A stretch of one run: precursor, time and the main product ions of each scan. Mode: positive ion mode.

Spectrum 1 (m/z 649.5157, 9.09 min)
646.4591 100
645.9559 87
647.4569 81
337.1052 73
646.9543 68
231.1971 52
289.2422 44
338.1079 40
173.1585 37
233.1688 32
303.0440 32
647.9359 32
115.1130 29
266.8831 29
583.8766 29
101.1003 28
117.0938 28
626.9971 28
377.2001 27
420.3317 27
175.1319 25
504.3938 25
337.1691 24
342.1559 24
395.0012 24
427.2772 24
479.3683 24
483.7311 24
637.9407 22
641.4944 20
641.9974 19
481.3697 16

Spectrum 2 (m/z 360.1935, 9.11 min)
163.0746 100
105.0330 32
164.0797 24
132.9926 9
106.0367 9
123.9420 9
162.9041 8
107.9664 7
192.9435 5

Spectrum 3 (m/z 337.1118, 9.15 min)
100.9704 100
149.1301 100
107.9720 96
188.9340 85
319.2979 81
177.0827 73

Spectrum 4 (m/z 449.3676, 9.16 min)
365.1338 100
310.2803 48
149.0257 32
390.0657 31
192.9439 29
311.2914 28
145.9617 27
226.9515 27
383.9760 27
447.2714 27
407.3304 25
107.9666 24
282.9527 24
405.3709 24
243.9391 23
251.0397 23
284.8241 23
435.3547 23
433.3519 20

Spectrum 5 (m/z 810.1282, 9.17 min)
810.1171 100
117.0903 37
173.1541 34
231.2015 30
233.1706 17
283.2615 16
401.2173 16
807.5341 14
284.2640 13
330.2397 12
203.1564 12
407.3012 12
131.1123 11
115.0781 11
175.1356 10
227.2133 10
242.2217 10
285.8114 10
631.3908 10
101.0983 9
303.2137 9
418.1945 9
430.2867 9
448.7755 9
115.1176 9
429.2784 8
365.1350 7

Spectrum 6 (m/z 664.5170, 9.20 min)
365.1335 100
662.5167 68
117.0925 60
656.0065 49
99.0835 37
656.4933 36
173.1567 35
320.7385 35
264.9348 32
329.2073 32
159.1151 31
115.1111 29
556.4164 29
633.1808 29
134.1185 28
175.1413 28
233.1707 28
301.9031 28
366.2874 28
657.4982 28
661.9614 28
268.8258 27
269.7262 27
337.1072 27
337.8889 27
662.4730 27
231.1920 25

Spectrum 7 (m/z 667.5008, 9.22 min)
665.0124 100
664.5094 91
665.5138 62
655.9971 14
173.1540 13
115.1132 13
657.0084 9
656.4938 7
231.1960 6
659.9783 6
385.8017 5
233.1746 5
270.2285 5
658.9847 5
117.0913 4
658.4780 4
429.2747 4
371.2448 4
664.3934 4
101.1023 3
175.1331 3
366.1263 3
657.5031 3
357.2798 3
664.7369 3
658.0049 3
659.4761 3
661.9973 3
664.1936 3

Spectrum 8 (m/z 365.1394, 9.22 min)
365.1362 100
243.0966 2
129.9835 2
252.8596 2
133.0844 2
141.1148 2
151.1008 2
244.1080 2

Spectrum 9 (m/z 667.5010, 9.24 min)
664.5095 100
665.0127 91
665.5145 51
655.9987 13
173.1545 12
117.0921 9
656.5007 7
115.1130 7
658.4725 6
231.1945 6
269.7202 6
657.0037 5
233.1753 5
175.1341 3
658.9720 3
658.0060 3
311.2241 3
289.2409 3
327.7613 3
174.1569 3
347.2705 2
359.2648 2
101.0956 2
299.2534 2
356.7753 2
443.3255 2
657.5585 2
657.5007 2
664.2262 2

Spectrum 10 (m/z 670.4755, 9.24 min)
667.4918 100
666.9907 78
667.9922 43
668.4956 28
670.4725 14
173.1538 6
115.1117 6
658.4698 5
658.9761 5
184.8896 4
668.5642 4
666.5161 4
311.2203 4
667.0967 3
174.1553 3
371.2331 3
668.4468 3
505.3814 3
543.3812 3
387.2646 3
445.3138 3
667.3578 3
667.1326 3
485.3510 3
659.4763 3
667.3074 3
667.8826 3
582.8014 2
600.4468 2

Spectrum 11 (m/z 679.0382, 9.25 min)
365.1371 100
337.1086 41
366.1403 21
175.1288 11
184.0310 11
117.0917 10
670.0178 9
107.9658 9
311.2952 9
360.2888 9
675.5042 9
675.6842 9
249.1585 8
449.7955 8
137.1330 8
255.2298 8
297.2637 8
311.2706 8
123.9443 7
163.0768 7
368.1466 7
115.1123 7
260.0196 7
497.2886 7
615.5011 7
677.2635 7
677.4473 7
676.5018 7
675.9709 6
338.1096 6
676.4463 6

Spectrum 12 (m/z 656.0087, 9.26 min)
269.7233 100
173.1523 94
231.1965 62
298.7386 53
356.7810 53
289.2414 50
214.1559 40
115.1111 33
117.0910 32
347.2755 29
174.1540 28
327.7629 28
233.1794 24
241.1987 24
328.2568 24
414.8364 24
301.7345 23
312.6783 23
358.7803 23
532.4200 23
423.8153 22
243.1691 21
314.2059 21
357.2868 21
453.3647 21
541.9075 21
175.1297 21
261.2065 21
271.2200 21
412.3801 21
270.7318 20
298.7776 20
299.2417 20
301.2180 20
386.8052 20
541.3985 20

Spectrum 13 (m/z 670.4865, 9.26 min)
667.4899 100
666.9877 98
667.9920 42
668.4910 20
658.9722 4
115.1120 4
173.1548 3
272.7002 3
311.2164 3
231.1948 3
302.2240 3
369.2620 3
667.8943 3
214.1527 3
185.1330 3
243.1772 3
330.2383 3
659.4652 2
117.0887 2
658.4822 2
429.2778 2
666.8924 2
427.3138 2

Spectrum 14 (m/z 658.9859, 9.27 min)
655.9968 100
656.5006 72
173.1533 59
231.1954 39
233.1731 36
298.7386 35
658.9772 32
270.2232 30
328.2671 29
272.1979 26
175.1617 24
269.7182 22
115.1129 21
174.1577 21
656.9982 21
356.7835 17
330.7436 16
443.8441 16
117.0910 15
347.2791 15
175.1353 15
341.2736 15
301.2173 14
299.2412 14
485.3455 12
545.3610 12
405.3186 12
289.2319 11
291.2414 11
360.2643 11
203.1647 10
232.1934 10
521.4308 10
291.2176 10
379.9618 10
501.9005 10

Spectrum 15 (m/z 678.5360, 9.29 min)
365.1351 100
337.1063 51
675.4731 37
674.9685 36
675.9759 32
366.1413 28
676.4836 24
117.0912 17
338.1053 17
666.9730 15
173.1521 14
670.5309 14
115.1144 13
445.3033 11
676.6505 9
231.1924 9
639.8415 9
658.4741 9
252.2685 9
309.7150 9
129.9856 8
211.1481 8
675.8389 8
133.0843 8
268.8615 8
367.8298 8
491.3166 8
657.6049 8
667.4661 8
668.0363 8

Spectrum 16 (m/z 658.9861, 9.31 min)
655.9979 100
656.4958 83
173.1540 81
657.0043 52
231.1949 36
298.7368 35
289.2362 27
115.1107 24
269.7171 24
272.1935 20
270.2209 19
117.0921 18
330.7431 18
214.1539 18
301.2217 17
371.2427 16
174.1561 15
291.2145 14
307.7483 13
175.1300 13
356.7827 12
359.7642 12
233.1765 11
241.1982 11
327.7619 11
313.2013 11
512.3865 11
299.2526 10
385.8050 10
427.2968 10
414.8204 10
301.7186 9
423.3329 9
407.2840 9
405.3201 9
443.8473 9

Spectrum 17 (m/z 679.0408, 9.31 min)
365.1356 100
677.4487 55
337.1079 54
675.4675 42
366.1392 35
670.0237 23
675.9868 21
674.9818 20
173.1535 19
674.3873 18
255.2299 16
243.1725 15
368.1654 15
675.8182 14
282.8245 14
283.2627 14
414.1023 13
663.4554 13
341.1784 13
365.1960 13
264.2652 12
292.2298 12
364.9642 11
367.1428 11
660.6777 11
676.6723 11
677.3386 11
495.2623 11
256.2304 10
338.1162 10
656.0107 10
676.4837 9

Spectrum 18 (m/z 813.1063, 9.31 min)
810.1170 100
809.6148 71
810.6176 57
813.0960 51
173.1549 34
115.1134 15
231.1959 13
117.0922 13
801.0977 10
811.1212 8
289.2385 7
809.5107 6
811.5476 6
371.2405 6
388.2694 6
810.5152 6
445.3014 5
543.3903 5
386.3092 5
309.2219 5
369.2577 5
466.3470 5
559.3886 5
810.6987 5
810.7960 5
811.3078 5
203.1649 4

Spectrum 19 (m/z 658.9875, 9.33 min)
655.9971 100
173.1538 79
656.4978 62
270.2243 35
231.1961 35
269.7184 34
174.1549 31
233.1751 29
657.0019 26
298.7405 25
347.2747 24
327.7644 24
117.0939 21
289.2367 19
115.1122 18
356.7832 17
214.1552 17
301.2262 15
330.2393 15
272.1967 13
472.8577 12
336.7664 11
301.7161 11
299.2387 10
234.1763 9
241.1989 9
417.2935 9
654.9457 9
389.2554 8
290.2401 8
365.7963 8
597.4706 8

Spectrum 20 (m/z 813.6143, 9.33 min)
812.0925 100
810.1141 83
809.6139 43
811.1195 39
810.6171 37
173.1523 17
115.1137 14
231.1966 10
232.2000 8
289.2315 7
117.0930 7
291.2131 6
809.3887 6
341.2677 6
543.3806 6
563.4300 5
720.4903 5
241.1915 5
365.1351 5
560.8563 5
176.1393 5
269.7226 5
743.5660 5
775.5580 5
811.7547 5
135.1056 4
175.1332 4
181.1214 4
201.1183 4
214.1486 4
233.1741 4
255.1628 4
405.3306 4
809.0334 4

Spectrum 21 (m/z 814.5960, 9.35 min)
812.5929 100
812.0929 68
813.0959 48
811.1168 23
810.6142 22
173.1556 13
175.1319 12
811.6190 10
233.1735 9
812.8032 8
115.1136 8
365.1309 7
810.1122 7
255.1565 6
355.2794 5
812.4456 5
117.0925 5
804.6052 5
812.8552 5
392.8584 5
684.7213 5
807.1506 5
811.3579 5
107.9637 5
214.1581 5
231.1865 5
269.8696 5
282.8110 5
289.2398 5
330.2431 5
407.3211 5
619.4399 4

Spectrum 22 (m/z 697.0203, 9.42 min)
694.0312 100
694.5350 38
697.0120 38
693.5321 31
695.0338 16
231.1966 11
685.5146 8
693.9081 8
115.1159 8
369.2628 6
693.3723 6
694.8788 6
101.0962 5
117.0926 5
234.1703 5
688.6286 5
243.1813 5
290.2415 5
233.1815 5
688.0052 5
119.0987 5
669.9593 5
693.9643 5
174.1843 5
251.1897 5
299.2384 5
358.8692 5
406.3226 5
414.8185 5
693.0221 5

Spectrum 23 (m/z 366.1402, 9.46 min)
366.1401 100
129.9903 17
243.1045 13
279.1190 9
158.9648 8

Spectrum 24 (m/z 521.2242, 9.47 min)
177.0874 100
299.9442 95
452.8069 61
236.9259 59
391.8207 59
491.3081 59
190.9007 56
191.0662 56
233.1148 56
316.9754 54
317.9034 54
479.3912 54
105.0319 51
195.0939 51
273.2115 51
290.8359 51
321.1761 51
351.8889 51
354.8414 51
369.7899 51
188.9068 49
288.9290 49
354.8863 49
103.0184 46
107.9669 46
141.1596 46
279.1222 46
293.2470 46
314.8904 46
477.3813 46
519.3605 46
216.9308 44
337.0993 41
243.1013 39

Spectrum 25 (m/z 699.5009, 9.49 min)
696.5114 100
696.0082 67
697.0138 65
699.4908 22
697.5142 19
173.1530 6
301.2191 3
243.1764 3
695.5366 2
115.1105 2
687.4977 2

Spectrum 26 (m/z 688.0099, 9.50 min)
685.5197 100
685.0154 72
173.1526 67
117.0924 49
686.0236 33
301.2186 30
231.1965 28
115.1117 22
175.1294 22
289.2360 22
233.1733 18
269.7223 17
291.2169 16
330.2361 16
115.0739 14
357.2833 14
367.2686 14
385.8015 13
414.8217 13
298.7414 13
443.8739 13
533.8760 13
485.3271 12
634.4370 12
107.0978 12
359.2668 12
415.3251 12
684.4669 12
186.1461 11
307.2384 11
339.7332 11
521.1954 11
664.0345 11
270.2150 11
299.7444 11
502.3867 11

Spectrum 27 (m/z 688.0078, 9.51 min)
685.0198 100
173.1553 92
685.5201 52
686.0197 47
115.1109 26
269.7202 26
231.1965 24
357.2827 20
289.2406 17
327.7619 17
330.2375 17
117.0901 16
385.8006 15
415.3348 13
233.1743 13
301.2179 13
686.4245 12
174.1577 12
175.1360 12
132.9881 10
302.1970 10
612.4603 10
234.1841 10
414.8412 10
686.2578 10
331.2343 9
241.2019 9
270.2261 9
324.3035 9
530.9175 9
145.1248 9
352.8482 9
355.1000 9
426.8011 9
427.2776 9
365.1309 8

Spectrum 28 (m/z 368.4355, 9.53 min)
366.1403 100
365.1369 21
125.9399 15
142.1155 15
129.9809 14
297.2234 14
244.1006 13
324.3232 12
284.8093 11

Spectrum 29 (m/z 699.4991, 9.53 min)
696.5112 100
696.0091 62
697.0109 52
699.4897 22
697.5129 17
173.1545 9
115.1131 4
687.9981 4
687.4896 3
301.2156 3
117.0923 3
185.1300 3
311.2154 2
371.2416 2

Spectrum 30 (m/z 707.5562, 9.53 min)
365.1333 100
704.4963 38
173.1530 25
284.8158 22
704.9963 22
704.6150 21
703.9984 20
704.5855 20
309.2221 19
366.1421 19
367.1545 19
118.0921 18
697.0694 17
705.4889 15
117.0896 14
345.2338 14
495.2558 14
687.4874 14
396.2551 13
624.7495 13
318.8826 12
419.9734 12
429.2756 12
705.6020 12
115.1123 12
159.1427 12
232.2094 12
281.0954 12
281.2458 12
369.8461 12
539.7724 12
540.7105 12
658.5490 12
660.7344 12
686.5233 12

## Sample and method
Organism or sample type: Homo sapiens
MS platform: maXis
Preparation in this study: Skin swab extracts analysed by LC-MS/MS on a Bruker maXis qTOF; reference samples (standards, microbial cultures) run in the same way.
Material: skin swab
Project: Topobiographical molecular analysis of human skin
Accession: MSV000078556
